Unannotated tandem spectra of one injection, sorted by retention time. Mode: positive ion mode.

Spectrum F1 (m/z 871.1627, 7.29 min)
136.976 4%
210.996 4%
240.947 4%
285.027 16%
286.024 7%
359.048 82%
360.052 21%
361.048 11%
455.051 13%
467.098 100%
468.098 37%
469.098 17%
470.097 7%
519.269 7%
541.118 81%
542.118 54%
543.116 32%
544.122 11%
545.121 5%
603.097 4%
615.137 7%
616.136 12%
713.121 4%
782.194 11%
783.187 23%
784.186 18%
785.184 10%
803.182 9%
804.173 20%
805.180 8%
806.165 5%
825.163 4%

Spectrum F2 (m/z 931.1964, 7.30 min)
104.965 2%
176.992 2%
281.039 2%
285.026 5%
297.070 2%
299.049 2%
355.060 6%
356.062 3%
357.055 2%
359.050 15%
360.019 3%
360.044 4%
430.081 2%
455.049 2%
467.099 14%
468.096 6%
469.092 6%
541.121 22%
542.118 9%
543.115 8%
781.190 100%
782.194 68%
783.193 50%
784.190 23%
785.188 7%
786.175 3%
803.169 8%
804.172 6%
805.175 4%
845.091 2%
929.232 4%

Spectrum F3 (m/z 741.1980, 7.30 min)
91.027 8%
104.963 6%
147.043 15%
149.022 17%
167.034 19%
207.012 6%
221.067 16%
225.023 17%
226.022 7%
227.021 6%
239.078 15%
240.077 6%
240.950 8%
281.036 22%
282.040 6%
284.997 13%
299.051 100%
300.050 16%
301.047 16%
326.960 7%
341.008 16%
342.011 9%
344.971 11%
355.064 16%
356.063 11%
359.021 42%
360.020 17%
361.019 6%
415.029 24%
416.029 10%
417.022 7%
429.080 9%
503.102 6%
520.260 10%
588.547 8%
685.445 11%

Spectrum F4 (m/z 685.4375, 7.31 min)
519.259 1%
685.437 100%

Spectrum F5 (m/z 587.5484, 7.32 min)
172.961 1%
184.867 1%
519.259 14%
520.263 4%
521.263 1%
585.464 1%
587.548 100%

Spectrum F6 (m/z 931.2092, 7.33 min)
186.978 1%
223.048 1%
285.026 1%
299.049 1%
355.065 2%
356.058 1%
357.066 1%
359.050 1%
361.035 1%
467.089 1%
468.101 1%
541.112 1%
709.168 1%
781.188 6%
782.189 6%
783.188 4%
784.187 1%
785.185 1%
804.171 1%
929.230 1%
931.211 100%

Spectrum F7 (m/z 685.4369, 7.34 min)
685.437 100%

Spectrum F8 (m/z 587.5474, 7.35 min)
104.965 1%
172.961 1%
184.869 1%
200.932 1%
209.928 1%
519.259 13%
520.263 4%
521.265 1%
585.480 1%
587.548 100%

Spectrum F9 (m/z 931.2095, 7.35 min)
104.964 1%
214.950 1%
223.051 1%
225.034 1%
226.935 1%
285.025 1%
299.065 1%
334.873 1%
355.063 1%
356.062 1%
357.056 1%
430.089 1%
467.097 1%
468.094 1%
491.066 1%
492.072 1%
541.114 1%
542.126 1%
781.193 4%
782.189 3%
783.190 2%
784.185 1%
929.235 2%
931.209 100%

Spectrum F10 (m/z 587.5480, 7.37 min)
172.962 1%
184.868 1%
214.949 1%
519.258 12%
520.263 3%
585.482 1%
587.547 100%

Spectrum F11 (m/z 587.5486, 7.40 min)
90.947 1%
519.257 11%
520.261 3%
587.548 100%

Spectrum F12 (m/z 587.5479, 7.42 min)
184.870 1%
254.970 1%
519.258 11%
520.261 4%
521.264 1%
587.548 100%

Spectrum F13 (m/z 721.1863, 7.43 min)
104.964 1%
172.958 2%
184.868 1%
214.952 2%
223.048 1%
237.064 3%
238.065 3%
239.063 3%
281.039 1%
282.040 1%
284.998 4%
286.994 1%
287.999 1%
299.050 1%
300.052 2%
301.049 2%
341.007 1%
343.009 1%
355.058 4%
356.058 4%
357.056 7%
358.065 2%
359.022 1%
361.017 4%
362.017 2%
371.092 1%
372.095 1%
429.081 2%
430.080 1%
431.077 1%
432.080 2%
519.263 6%
587.548 4%
685.436 41%
686.444 2%
721.186 100%

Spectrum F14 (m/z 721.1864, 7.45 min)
104.961 1%
149.021 1%
158.943 2%
167.034 1%
172.958 1%
184.869 1%
200.933 2%
214.949 1%
225.024 2%
237.063 9%
238.066 4%
239.063 3%
285.001 3%
285.995 2%
286.995 2%
299.051 4%
300.051 3%
301.049 2%
341.004 1%
355.059 6%
356.058 5%
357.059 8%
358.057 2%
359.019 4%
360.022 2%
361.016 4%
429.085 1%
431.082 2%
519.261 4%
520.262 2%
587.550 3%
588.550 2%
685.436 37%
686.445 3%
719.562 2%
721.186 100%

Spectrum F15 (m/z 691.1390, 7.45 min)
104.965 1%
158.940 1%
172.959 1%
184.869 1%
186.974 1%
214.952 1%
223.049 1%
224.046 1%
225.037 1%
226.031 1%
226.936 1%
227.021 1%
240.950 1%
282.034 1%
299.049 1%
300.046 1%
301.051 1%
355.060 2%
356.063 1%
357.056 2%
358.058 1%
361.017 1%
553.451 1%
687.449 7%
688.450 5%
689.344 1%
689.463 1%
689.571 1%
691.139 100%

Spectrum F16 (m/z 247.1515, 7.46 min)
66.001 2%
83.027 5%
107.031 7%
120.056 2%
124.061 100%
125.065 4%
148.063 25%
149.069 2%
165.091 10%
189.096 2%

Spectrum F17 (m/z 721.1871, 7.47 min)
149.021 2%
223.044 2%
224.046 1%
225.025 1%
237.065 7%
238.065 2%
239.064 3%
240.951 1%
281.036 1%
284.996 2%
286.997 2%
299.051 4%
300.051 1%
301.049 2%
342.011 1%
343.008 1%
355.063 4%
356.063 5%
357.059 8%
358.058 1%
359.018 2%
360.021 3%
361.016 4%
362.017 1%
371.098 1%
372.095 2%
373.089 1%
429.084 1%
430.089 2%
431.081 2%
519.259 4%
520.262 1%
587.548 2%
685.438 25%
686.443 2%
721.187 100%

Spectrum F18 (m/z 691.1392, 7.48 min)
104.962 1%
149.021 1%
158.942 1%
160.997 1%
172.959 1%
193.064 1%
196.976 1%
200.931 1%
214.949 1%
223.050 3%
224.046 1%
225.045 1%
281.033 1%
284.993 1%
299.047 1%
301.047 1%
355.053 1%
356.064 1%
357.057 4%
361.008 1%
519.257 1%
687.445 5%
688.446 6%
688.579 1%
689.459 1%
689.515 2%
691.138 100%

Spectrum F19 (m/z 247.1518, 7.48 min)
83.029 7%
107.031 14%
124.061 100%
125.062 4%
148.064 28%
165.092 6%

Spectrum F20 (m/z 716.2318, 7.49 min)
73.014 9%
149.022 8%
167.034 7%
223.048 23%
224.049 5%
225.027 14%
226.027 6%
237.064 90%
238.065 18%
239.067 9%
266.985 12%
281.039 15%
284.997 29%
286.996 7%
297.072 5%
299.051 52%
300.050 7%
301.047 5%
311.084 5%
341.008 18%
342.014 5%
355.061 100%
356.062 36%
357.062 18%
358.058 5%
359.019 53%
360.019 12%
361.015 10%
371.093 20%
372.092 7%
373.077 6%
429.083 25%
430.085 8%
431.082 7%
445.119 5%
713.120 5%

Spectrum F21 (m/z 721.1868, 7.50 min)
73.013 2%
149.023 1%
167.033 2%
172.959 1%
223.048 1%
225.029 2%
227.025 1%
237.063 11%
238.062 5%
239.061 5%
240.954 1%
284.999 3%
285.999 2%
286.995 1%
299.050 4%
300.052 3%
301.048 3%
341.009 2%
342.010 2%
343.009 2%
355.061 6%
356.064 5%
357.060 8%
358.064 3%
359.021 4%
360.021 4%
361.019 4%
373.095 2%
429.085 1%
430.085 2%
431.083 4%
432.080 2%
519.260 2%
587.549 2%
685.435 22%
721.186 100%

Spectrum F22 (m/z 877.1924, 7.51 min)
136.975 4%
211.001 3%
285.026 4%
359.048 30%
360.049 10%
361.044 5%
433.070 30%
434.071 10%
435.068 7%
467.098 35%
468.099 14%
469.095 9%
470.097 3%
541.119 100%
542.120 50%
543.118 31%
544.118 10%
545.118 3%
615.140 9%
616.141 7%
617.141 5%
724.181 3%

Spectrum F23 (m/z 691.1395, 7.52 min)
158.941 5%
172.960 4%
186.983 4%
214.949 5%
240.953 4%
629.561 5%
687.444 31%
688.445 29%
689.344 4%
689.465 9%
689.589 5%
691.138 100%

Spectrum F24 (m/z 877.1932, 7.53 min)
136.976 4%
211.002 5%
285.025 4%
359.048 33%
360.049 9%
361.046 5%
433.070 32%
434.070 12%
435.069 6%
467.098 38%
468.099 18%
469.095 9%
470.096 3%
541.119 100%
542.119 51%
543.118 34%
544.118 11%
545.116 3%
615.140 12%
616.141 6%
617.138 5%

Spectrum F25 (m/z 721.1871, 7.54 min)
73.013 3%
123.016 3%
149.022 3%
158.944 3%
172.958 3%
184.869 4%
223.047 4%
225.031 3%
237.063 18%
237.095 3%
238.064 7%
239.062 11%
281.038 4%
282.036 5%
284.998 6%
285.996 3%
287.000 5%
299.048 9%
300.052 4%
301.046 4%
341.008 3%
355.062 9%
356.062 15%
357.057 15%
358.057 6%
359.018 8%
360.024 10%
361.017 11%
362.018 7%
363.022 3%
519.261 8%
520.258 3%
587.545 3%
685.437 100%
686.436 7%
721.184 94%

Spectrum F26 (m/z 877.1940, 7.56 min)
136.976 3%
211.002 5%
285.026 4%
359.048 32%
360.049 9%
361.047 4%
433.070 31%
434.071 11%
435.068 6%
467.098 37%
468.098 16%
469.096 10%
470.096 3%
541.119 100%
542.120 50%
543.117 31%
544.117 10%
545.114 3%
615.140 11%
616.140 6%
617.138 5%

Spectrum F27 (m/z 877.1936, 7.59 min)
136.976 4%
211.001 4%
285.025 4%
359.048 31%
360.049 9%
361.046 5%
433.070 31%
434.071 10%
435.069 6%
467.098 37%
468.098 16%
469.096 10%
470.095 3%
541.119 100%
542.119 51%
543.117 33%
544.118 11%
545.115 3%
615.139 12%
616.141 7%
617.137 5%

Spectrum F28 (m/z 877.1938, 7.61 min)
136.976 3%
211.002 4%
285.026 4%
359.048 30%
360.049 10%
361.045 4%
433.070 29%
434.071 10%
435.069 6%
467.098 38%
468.098 15%
469.096 9%
470.096 3%
541.119 100%
542.119 50%
543.117 32%
544.117 11%
545.115 3%
615.140 11%
616.139 7%
617.138 4%

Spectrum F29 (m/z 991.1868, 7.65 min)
359.047 4%
433.069 4%
467.099 4%
541.118 7%
542.120 5%
543.121 3%
855.211 100%
856.212 81%
857.211 63%
858.209 30%
859.210 11%
860.207 5%

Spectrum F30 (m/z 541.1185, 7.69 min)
90.947 1%
104.965 1%
147.041 1%
149.022 2%
151.021 1%
167.034 1%
172.957 2%
176.992 1%
184.873 1%
186.976 1%
227.022 1%
252.869 1%
256.252 1%
281.037 1%
282.041 1%
283.036 1%
283.264 1%
299.047 2%
300.057 1%
301.047 3%
302.050 1%
311.290 1%
323.151 1%
346.966 1%
361.014 1%
497.279 1%
539.299 1%
539.425 1%
541.119 100%

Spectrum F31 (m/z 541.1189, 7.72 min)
90.947 1%
104.964 1%
147.043 1%
149.020 1%
158.942 1%
167.036 1%
169.030 1%
172.958 1%
184.869 1%
240.950 1%
256.250 1%
283.035 1%
299.051 1%
300.049 1%
301.050 2%
302.043 1%
311.289 1%
346.967 1%
497.271 1%
541.118 100%

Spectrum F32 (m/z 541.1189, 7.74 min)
90.946 1%
104.964 1%
150.023 1%
151.021 1%
158.941 1%
167.033 1%
172.961 1%
184.868 1%
186.975 1%
225.025 1%
239.080 1%
283.037 1%
299.051 1%
300.053 1%
301.048 1%
302.043 1%
346.967 1%
541.119 100%

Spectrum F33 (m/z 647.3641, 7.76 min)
158.943 2%
172.959 2%
186.974 1%
187.980 1%
196.976 1%
200.932 1%
214.948 2%
226.937 1%
240.953 1%
252.861 2%
268.989 1%
608.423 2%
645.325 1%
645.488 1%
647.365 100%

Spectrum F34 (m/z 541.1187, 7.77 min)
90.946 1%
104.964 1%
149.024 1%
158.943 1%
167.035 1%
172.960 1%
184.869 1%
186.976 1%
256.252 1%
283.033 1%
283.255 1%
299.050 1%
300.051 1%
301.048 2%
345.965 1%
346.967 1%
541.118 100%

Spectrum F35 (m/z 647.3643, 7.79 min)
64.944 2%
158.945 2%
172.958 4%
175.014 2%
184.871 2%
200.931 2%
209.928 2%
214.951 4%
240.952 2%
251.073 2%
519.262 2%
608.424 11%
609.413 2%
647.364 100%

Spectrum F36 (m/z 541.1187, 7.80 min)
104.964 1%
149.023 1%
172.959 1%
184.870 1%
186.974 1%
225.031 1%
254.970 1%
256.248 1%
281.036 1%
283.035 1%
284.041 1%
299.048 2%
300.051 1%
301.049 2%
541.118 100%

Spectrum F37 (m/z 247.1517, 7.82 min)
83.029 3%
107.032 6%
124.061 100%
125.063 3%
148.064 19%
149.067 3%
165.091 10%
189.093 3%

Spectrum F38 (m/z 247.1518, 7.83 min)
83.029 5%
107.033 5%
124.061 100%
125.064 3%
148.064 34%
165.092 11%

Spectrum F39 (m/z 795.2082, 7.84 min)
132.113 2%
158.944 1%
223.045 2%
225.027 3%
237.063 12%
238.066 4%
239.068 3%
240.951 5%
268.986 2%
282.039 2%
283.038 3%
285.003 2%
286.996 2%
297.067 1%
299.050 6%
300.051 2%
301.049 5%
341.014 3%
342.010 2%
355.060 6%
356.063 7%
357.058 7%
358.056 2%
359.021 3%
360.016 4%
361.014 2%
371.090 2%
373.087 2%
429.087 2%
431.077 2%
793.433 2%
793.513 2%
795.207 100%

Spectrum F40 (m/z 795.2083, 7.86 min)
158.945 2%
214.951 3%
223.048 4%
224.053 2%
225.029 2%
227.023 2%
237.064 18%
238.067 4%
239.062 5%
240.950 6%
268.977 2%
283.038 2%
284.999 3%
285.997 2%
286.996 3%
297.072 3%
299.054 9%
300.051 4%
301.045 4%
323.144 2%
343.002 2%
355.062 11%
356.061 12%
357.058 17%
358.057 2%
359.019 5%
360.017 6%
361.017 4%
372.090 5%
373.096 4%
374.097 2%
430.084 2%
431.087 3%
520.258 2%
793.434 3%
795.210 100%

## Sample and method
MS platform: impact HD
Run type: pooled QC
Project: Human Skin Microbiome Isolates
Repository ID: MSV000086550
